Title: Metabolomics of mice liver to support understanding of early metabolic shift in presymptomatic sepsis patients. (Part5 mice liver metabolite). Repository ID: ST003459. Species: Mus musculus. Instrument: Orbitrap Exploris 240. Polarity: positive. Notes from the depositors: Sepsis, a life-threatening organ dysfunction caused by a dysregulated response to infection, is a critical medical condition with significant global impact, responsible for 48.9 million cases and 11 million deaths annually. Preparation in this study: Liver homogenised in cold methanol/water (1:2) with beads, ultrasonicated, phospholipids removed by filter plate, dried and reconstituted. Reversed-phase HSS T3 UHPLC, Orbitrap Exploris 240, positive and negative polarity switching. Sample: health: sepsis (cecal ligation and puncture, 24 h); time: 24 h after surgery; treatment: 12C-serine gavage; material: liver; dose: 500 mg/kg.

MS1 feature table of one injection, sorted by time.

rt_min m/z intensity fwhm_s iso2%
6.30 579.323 3.9e5 5 -
6.30 446.743 3.6e5 3 -
6.30 584.477 2.8e5 3 -
6.30 187.144 2.7e5 5 -
6.30 705.567 2.7e5 3 -
6.30 748.716 2.2e5 3 -
6.30 122.096 1.9e5 4 -
6.31 625.003 1.4e6 3 -
6.31 701.372 1.3e6 3 -
6.31 694.985 1.2e6 3 -
6.31 695.186 1.2e6 3 -
6.31 701.573 1.1e6 3 -
6.31 695.387 1.1e6 3 -
6.31 275.160 1.1e6 3 -
6.31 606.323 1.0e6 3 -
6.31 648.682 1.0e6 3 -
6.31 701.172 8.9e5 3 -
6.31 358.207 6.7e5 3 -
6.31 694.785 6.5e5 3 -
6.31 701.773 6.4e5 3 -
6.31 695.586 5.4e5 3 -
6.31 701.973 5.2e5 3 -
6.31 868.480 5.1e5 3 -
6.31 584.645 4.9e5 3 -
6.31 868.730 4.8e5 3 -
6.31 486.309 4.7e5 5 -
6.31 527.356 4.4e5 3 -
6.31 876.213 3.9e5 3 -
6.31 876.463 3.6e5 3 -
6.31 493.709 3.4e5 3 -
6.31 500.585 3.2e5 3 -
6.31 708.050 3.1e5 3 -
6.31 705.969 3.1e5 3 -
6.31 76.777 2.7e5 3 -
6.31 371.193 2.7e5 3 -
6.31 700.971 2.6e5 3 -
6.31 868.981 2.6e5 3 -
6.31 706.171 2.6e5 3 -
6.31 76.711 2.5e5 3 -
6.31 868.230 1.9e5 3 -
6.31 330.212 1.9e5 3 -
6.31 798.080 1.7e5 3 -
6.32 324.190 1.1e6 3 -
6.32 539.302 9.7e5 3 -
6.32 213.160 9.2e5 3 -
6.32 534.262 9.2e5 3 -
6.32 441.788 9.0e5 4 -
6.32 481.941 8.9e5 3 -
6.32 722.407 6.2e5 3 -
6.32 389.235 3.7e5 3 -
6.32 337.203 3.3e5 2 -
6.32 169.086 3.3e5 4 -
6.32 227.175 3.2e5 5 -
6.32 654.018 3.1e5 3 -
6.32 808.451 2.9e5 3 -
6.32 293.150 2.8e5 3 -
6.32 832.436 2.6e5 3 -
6.32 331.095 2.4e5 3 -
6.32 728.962 2.0e5 4 -
6.32 630.008 1.6e5 3 -
6.32 668.357 1.6e5 4 -
6.32 566.838 1.5e5 3 -
6.32 294.861 1.4e5 5 -
6.33 500.356 1.3e6 3 -
6.33 308.161 1.0e6 3 -
6.33 704.796 8.7e5 3 -
6.33 72.081 7.5e5 3 -
6.33 546.966 7.3e5 3 -
6.33 704.997 6.1e5 3 -
6.33 642.317 5.9e5 3 -
6.33 705.198 5.6e5 3 -
6.33 880.744 5.4e5 2 -
6.33 289.116 5.1e5 3 -
6.33 452.237 5.1e5 3 -
6.33 673.039 4.9e5 2 -
6.33 239.137 4.7e5 3 -
6.33 409.208 4.6e5 3 -
6.33 704.596 4.3e5 3 -
6.33 330.143 4.0e5 3 -
6.33 554.313 3.9e5 3 -
6.33 132.102 3.3e5 5 -
6.33 534.323 2.9e5 3 -
6.33 592.842 2.6e5 3 -
6.33 766.942 2.2e5 2 -
6.33 269.126 1.9e5 3 -
6.34 295.165 7.7e5 3 -
6.34 235.670 7.3e5 3 -
6.34 750.883 7.0e5 3 -
6.34 612.845 6.4e5 3 -
6.34 470.334 5.0e5 3 -
6.34 834.427 4.7e5 3 -
6.34 183.102 4.1e5 5 -
6.34 392.182 3.7e5 3 -
6.34 468.288 3.6e5 3 -
6.34 834.678 3.6e5 3 -
6.34 670.117 3.0e5 2 -
6.34 300.192 2.8e5 4 -
6.34 587.831 2.4e5 3 -
6.35 259.105 1.3e6 3 -
6.35 120.081 9.8e5 3 -
6.35 458.309 5.6e5 2 -
6.35 670.369 4.9e5 3 -
6.35 353.722 4.5e5 3 -
6.35 390.177 3.5e5 3 -
6.35 838.208 3.4e5 3 -
6.35 412.159 3.1e5 3 -
6.35 360.202 2.6e5 3 -
6.35 388.724 2.0e5 3 -
6.35 199.144 1.3e5 5 -
6.36 573.813 1.1e6 3 -
6.36 696.373 1.1e6 3 -
6.36 441.264 1.0e6 3 -
6.36 726.894 8.8e5 3 -
6.36 467.734 8.7e5 3 -
6.36 678.339 8.3e5 3 -
6.36 659.384 6.4e5 3 -
6.36 292.129 6.0e5 3 -
6.36 464.196 5.7e5 3 -
6.36 837.958 3.5e5 3 -
6.36 731.394 3.4e5 2 -
6.36 452.562 3.1e5 3 -
6.36 503.325 2.7e5 3 -
6.36 439.924 2.7e5 3 -
6.36 172.133 2.5e5 4 -
6.36 187.108 2.3e5 3 -
6.36 418.265 2.2e5 3 -
6.37 627.340 1.3e6 3 -
6.37 327.201 1.1e6 3 -
6.37 584.341 1.1e6 3 -
6.37 537.327 1.0e6 3 -
6.37 452.255 7.0e5 3 -
6.37 836.117 5.5e5 3 -
6.37 590.668 4.3e5 3 -
6.37 564.986 3.1e5 3 -
6.37 502.273 2.5e5 3 -
6.37 490.283 2.1e5 3 -
6.37 395.726 2.1e5 4 -
6.37 707.894 1.9e5 3 -
6.37 472.806 1.8e5 3 -
6.37 761.727 1.4e5 3 -
6.38 691.353 1.2e6 3 -
6.38 329.150 6.1e5 3 -
6.38 333.156 6.1e5 3 -
6.38 565.304 6.1e5 3 -
6.38 617.388 5.1e5 3 -
6.38 645.350 4.3e5 3 -
6.38 416.213 3.9e5 3 -
6.38 507.267 3.7e5 3 -
6.38 617.638 3.5e5 2 -
6.38 595.005 3.4e5 3 -
6.38 665.380 3.2e5 2 -
6.38 319.140 2.8e5 3 -
6.38 645.099 2.7e5 2 -
6.38 617.137 2.7e5 3 -
6.38 522.291 2.3e5 3 -
6.38 608.340 2.2e5 3 -
6.38 346.180 2.2e5 3 -
6.38 472.265 1.9e5 3 -
6.38 287.137 1.9e5 3 -
6.38 659.607 1.8e5 5 -
6.38 569.991 1.8e5 3 -
6.38 592.824 1.5e5 4 -
6.38 389.559 1.4e5 3 -
6.39 272.186 8.6e5 3 -
6.39 632.304 8.6e5 3 -
6.39 393.745 7.4e5 3 -
6.39 810.492 4.5e5 3 -
6.39 634.314 4.1e5 3 -
6.39 253.165 3.8e5 3 -
6.39 516.320 3.1e5 3 -
6.39 717.350 2.1e5 3 -
6.39 542.278 1.9e5 3 -
6.39 511.631 1.6e5 5 -
6.39 736.714 1.5e5 3 -
6.39 531.800 1.5e5 3 -
6.39 102.091 1.4e5 15 -
6.41 379.222 1.0e6 3 -
6.41 576.827 5.9e5 3 -
6.41 384.887 4.6e5 3 -
6.41 627.954 3.0e5 3 -
6.41 591.327 3.0e5 3 -
6.41 784.691 2.9e5 3 -
6.41 756.083 2.9e5 2 -
6.41 628.154 2.9e5 3 -
6.41 784.941 2.7e5 3 -
6.41 672.545 2.5e5 3 -
6.41 647.366 2.2e5 3 -
6.41 421.281 1.9e5 3 -
6.42 620.892 6.0e5 3 -
6.42 672.711 3.2e5 4 -
6.42 503.749 2.7e5 3 -
6.42 786.846 2.7e5 3 -
6.42 621.289 2.7e5 3 -
6.42 532.780 2.3e5 3 -
6.42 623.369 2.0e5 5 -
6.42 261.127 1.8e5 4 -
6.42 534.286 1.6e5 5 -
6.42 538.285 1.5e5 4 -
6.42 730.381 1.5e5 4 -
6.43 263.142 1.3e6 3 -
6.43 579.293 5.8e5 3 -
6.43 402.234 5.4e5 3 -
6.43 387.260 4.9e5 3 -
6.43 324.189 4.5e5 5 -
6.43 513.278 3.4e5 3 -
6.43 469.811 3.0e5 3 -
6.43 650.859 2.0e5 3 -
6.43 581.833 1.8e5 3 -
6.43 328.127 1.5e5 3 -
6.44 417.745 1.4e6 3 -
6.44 524.598 1.2e6 4 -
6.44 482.764 1.0e6 3 -
6.44 346.216 5.6e5 3 -
6.44 742.422 4.8e5 3 -
6.44 703.379 4.5e5 3 -
6.44 786.394 4.2e5 4 -
6.44 371.714 4.1e5 3 -
6.44 703.128 4.1e5 3 -
6.44 361.714 3.4e5 3 -
6.44 691.865 2.8e5 3 -
6.44 366.202 2.8e5 5 -
6.44 459.246 2.3e5 3 -
6.44 564.343 2.3e5 3 -
6.44 771.713 1.9e5 3 -
6.44 541.296 1.5e5 3 -
6.45 512.300 1.4e6 3 -
6.45 180.065 1.0e6 3 -
6.45 105.033 1.0e6 3 -
6.45 491.254 8.7e5 3 -
6.45 632.011 8.6e5 3 -
6.45 613.330 6.4e5 3 -
6.45 768.448 6.4e5 3 -
6.45 780.948 5.6e5 3 -
6.45 701.912 4.7e5 3 -
6.45 641.002 4.4e5 3 -
6.45 686.390 4.4e5 3 -
6.45 81.070 2.9e5 3 -
6.45 127.075 2.6e5 4 -
6.45 589.984 2.2e5 5 -
6.45 474.511 1.9e5 3 -
6.45 109.065 1.4e5 3 -
6.46 701.044 8.9e5 3 -
6.46 216.123 7.8e5 3 -
6.46 202.107 7.4e5 3 -
6.46 724.380 6.9e5 3 -
6.46 272.089 5.6e5 3 -
6.46 281.150 5.4e5 3 -
6.46 724.129 4.2e5 3 -
6.46 390.203 3.5e5 3 -
6.46 609.333 2.3e5 3 -
6.46 458.587 2.3e5 3 -
6.46 774.966 2.1e5 3 -
6.46 744.406 1.8e5 3 -
6.46 507.227 1.6e5 3 -
6.46 389.588 1.5e5 3 -
6.47 678.110 1.0e6 3 -
6.47 706.386 7.1e5 3 -
6.47 677.859 7.0e5 3 -
6.47 522.794 4.7e5 3 -
6.47 354.200 4.2e5 3 -
6.47 687.377 3.6e5 3 -
6.47 421.256 3.2e5 3 -
6.47 347.172 3.2e5 3 -
6.47 745.395 2.9e5 3 -
6.47 215.139 2.8e5 3 -
6.47 316.223 2.5e5 4 -
6.47 156.102 2.5e5 3 -
6.47 334.140 2.5e5 4 -
6.47 583.378 2.4e5 5 -
6.48 276.134 1.5e6 5 -
6.48 784.083 1.1e6 3 -
6.48 658.360 9.9e5 3 -
6.48 249.127 9.0e5 3 -
6.48 588.565 8.7e5 3 -
6.48 117.070 7.8e5 4 -
6.48 588.816 7.3e5 3 -
6.48 267.168 6.4e5 3 -
6.48 588.314 6.0e5 3 -
6.48 371.228 6.0e5 2 -
6.48 86.096 5.9e5 3 -
6.48 695.869 5.8e5 3 -
6.48 573.818 4.9e5 3 -
6.48 359.229 4.8e5 3 -
6.48 711.399 4.4e5 3 -
6.48 696.120 4.1e5 3 -
6.48 727.884 3.3e5 3 -
6.48 611.990 2.7e5 3 -
6.50 536.299 8.9e5 3 -
6.50 530.320 6.8e5 3 -
6.50 205.084 6.2e5 3 -
6.50 754.893 4.6e5 3 -
6.50 625.844 4.3e5 4 -
6.50 680.822 3.3e5 3 -
6.50 417.565 3.1e5 3 -
6.50 592.344 1.9e5 3 -
6.50 616.334 1.8e5 3 -
6.50 377.184 1.7e5 3 -
6.50 677.017 1.5e5 3 -
6.50 695.394 1.5e5 5 -
6.50 849.430 1.3e5 3 -
6.51 478.319 1.4e6 2 -
6.51 508.612 1.1e6 3 -
6.51 472.325 9.9e5 3 -
6.51 458.309 9.8e5 3 -
6.51 378.735 9.6e5 3 -
6.51 490.786 9.0e5 3 -
6.51 285.124 8.2e5 3 -
6.51 559.672 7.5e5 3 -
6.51 773.406 5.6e5 3 -
6.51 565.298 5.1e5 3 -
6.51 104.053 5.0e5 3 -
6.51 492.279 4.5e5 3 -
6.51 430.244 3.9e5 3 -
6.51 316.127 3.7e5 2 -
6.51 753.397 3.2e5 3 -
6.51 651.812 2.5e5 3 -
6.51 723.372 2.4e5 3 -
6.51 691.724 1.7e5 3 -
6.52 628.403 1.4e6 3 -
6.52 586.831 1.3e6 3 -
6.52 492.818 9.0e5 3 -
6.52 309.145 8.0e5 3 -
6.52 822.776 6.1e5 3 -
6.52 675.881 4.7e5 3 -
6.52 683.854 3.9e5 3 -
6.52 317.147 3.7e5 3 -
6.52 726.764 3.7e5 3 -
6.52 782.396 3.3e5 3 -
6.52 473.578 3.3e5 3 -
6.52 652.064 2.6e5 3 -
6.52 409.242 2.3e5 5 -
6.52 782.147 2.2e5 3 -
6.52 849.684 1.6e5 3 -
6.52 829.012 1.4e5 3 -
6.53 526.961 1.4e6 3 -
6.53 387.260 1.2e6 5 -
6.53 243.170 1.2e6 3 -
6.53 787.955 1.1e6 3 -
6.53 174.149 6.7e5 3 -
6.53 546.314 6.0e5 3 -
6.53 666.391 5.9e5 3 -
6.53 446.260 5.3e5 3 -
6.53 166.086 4.8e5 3 -
6.53 72.081 4.3e5 3 -
6.53 533.349 3.9e5 3 -
6.53 401.287 3.9e5 3 -
6.53 843.415 3.7e5 3 -
6.53 770.132 3.3e5 3 -
6.53 790.442 3.0e5 3 -
6.53 593.838 3.0e5 3 -
6.53 626.812 3.0e5 4 -
6.53 581.815 2.7e5 3 -
6.53 843.618 2.4e5 4 -
6.53 603.001 1.8e5 3 -
6.53 414.249 1.8e5 3 -
6.53 409.724 1.7e5 3 -
6.53 592.317 1.5e5 3 -
6.53 418.208 1.5e5 3 -
6.54 297.127 1.3e6 3 -
6.54 578.953 1.1e6 3 -
6.54 711.891 9.4e5 3 -
6.54 484.275 7.2e5 3 -
6.54 673.358 5.8e5 3 -
6.54 565.856 5.1e5 3 -
6.54 638.387 4.6e5 3 -
6.54 485.279 4.3e5 2 -
6.54 636.358 4.2e5 3 -
6.54 725.909 4.2e5 3 -
6.54 867.927 3.1e5 3 -
6.54 850.178 3.1e5 4 -
6.54 388.185 3.0e5 3 -
6.54 514.256 3.0e5 3 -
6.54 681.363 2.8e5 3 -
6.54 508.239 2.8e5 3 -
6.54 335.716 2.5e5 3 -
6.54 486.256 2.5e5 3 -
6.54 579.980 2.4e5 3 -
6.54 414.188 2.1e5 3 -
6.54 382.245 2.1e5 3 -
6.54 625.340 2.0e5 3 -
6.54 745.925 2.0e5 3 -
6.54 444.318 1.9e5 4 -
6.54 671.382 1.7e5 3 -
6.54 90.055 1.3e5 4 -
6.55 702.373 8.4e5 3 -
6.55 366.202 4.4e5 3 -
6.55 665.016 3.9e5 4 -
6.55 360.213 3.5e5 3 -
6.55 683.389 2.9e5 3 -
6.55 501.246 2.8e5 5 -
6.55 765.386 2.8e5 3 -
6.55 682.380 2.7e5 3 -
6.55 705.636 2.3e5 4 -
6.55 705.385 2.1e5 3 -
6.55 670.342 2.0e5 3 -
6.55 682.631 2.0e5 3 -
6.55 704.717 1.7e5 3 -
6.56 485.327 1.2e6 3 -
6.56 463.759 5.7e5 3 -
6.56 488.308 5.6e5 3 -
